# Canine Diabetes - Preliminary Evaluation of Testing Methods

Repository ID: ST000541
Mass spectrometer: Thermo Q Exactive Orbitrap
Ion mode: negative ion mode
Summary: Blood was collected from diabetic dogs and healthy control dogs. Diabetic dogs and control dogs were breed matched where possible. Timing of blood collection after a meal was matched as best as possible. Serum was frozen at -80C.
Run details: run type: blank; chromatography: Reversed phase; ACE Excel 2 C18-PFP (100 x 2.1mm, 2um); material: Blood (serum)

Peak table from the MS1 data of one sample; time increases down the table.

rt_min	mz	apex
16.18	148.052	1.6e5
16.18	171.067	1.5e5
16.18	159.067	1.3e5
16.18	147.067	1.2e5
16.18	186.078	1.2e5
16.18	175.062	1.0e5
16.18	172.063	1.0e5
16.18	134.072	8.3e4
16.18	123.056	8.2e4
16.18	184.063	7.9e4
16.18	150.067	7.9e4
16.18	155.036	7.7e4
16.18	120.020	7.1e4
16.18	161.047	6.6e4
16.18	198.078	6.5e4
16.18	141.021	6.3e4
16.18	144.057	6.2e4
16.18	182.047	6.1e4
16.18	170.047	5.8e4
16.18	202.073	5.5e4
16.18	173.083	5.5e4
16.18	188.058	5.4e4
16.18	189.078	5.3e4
16.18	187.062	5.3e4
16.18	177.078	5.2e4
16.18	173.047	5.2e4
16.18	210.078	5.2e4
16.18	162.067	5.1e4
16.18	160.063	5.1e4
16.18	121.041	5.1e4
16.18	161.083	4.8e4
16.18	196.063	4.7e4
16.18	169.052	4.5e4
16.18	147.031	4.4e4
16.18	146.072	4.4e4
16.18	140.047	4.4e4
16.18	213.089	4.1e4
16.18	159.031	4.0e4
16.18	160.051	3.9e4
16.18	150.031	3.9e4
16.18	156.057	3.8e4
16.18	133.041	3.8e4
16.18	190.073	3.8e4
16.18	216.089	3.8e4
16.18	146.036	3.7e4
16.18	137.047	3.6e4
16.18	342.855	3.5e4
16.18	146.055	3.4e4
16.18	127.051	3.4e4
16.18	201.078	3.1e4
16.19	950.518	3.8e4
16.19	98.939	1.9e5
16.19	174.926	3.1e4
16.19	116.962	1.5e5
16.19	116.798	5.6e4
16.19	733.550	3.6e4
16.21	407.204	3.2e4
16.22	99.925	2.9e5
16.23	90.933	1.0e5
16.23	116.895	1.4e5
16.24	185.916	9.3e4
16.25	99.925	2.7e5
16.25	117.060	8.9e4
16.26	122.036	2.0e5
16.26	132.057	1.7e5
16.26	104.025	1.1e5
16.26	90.009	1.1e5
16.26	159.067	1.0e5
16.26	186.078	9.6e4
16.26	138.067	7.4e4
16.26	161.047	6.8e4
16.26	134.072	6.6e4
16.26	155.036	5.7e4
16.26	144.056	5.6e4
16.26	198.078	5.2e4
16.26	177.078	4.9e4
16.26	162.067	4.5e4
16.26	173.083	4.4e4
16.26	125.036	4.1e4
16.26	82.029	3.9e4
16.26	121.040	3.9e4
16.26	82.041	3.4e4
16.26	135.068	3.1e4
16.26	97.041	3.1e4
16.26	116.962	1.5e5
16.26	95.025	4.3e4
16.26	173.047	3.5e4
16.26	221.800	3.3e4
16.28	116.895	1.4e5
16.29	120.057	2.2e5
16.29	91.030	1.3e5
16.29	169.052	4.4e4
16.29	210.078	3.9e4
16.29	189.078	3.5e4
16.29	150.031	3.4e4
16.29	159.031	3.2e4
16.29	146.072	3.1e4
16.29	147.067	8.1e4
16.29	172.063	7.3e4
16.29	150.067	6.2e4
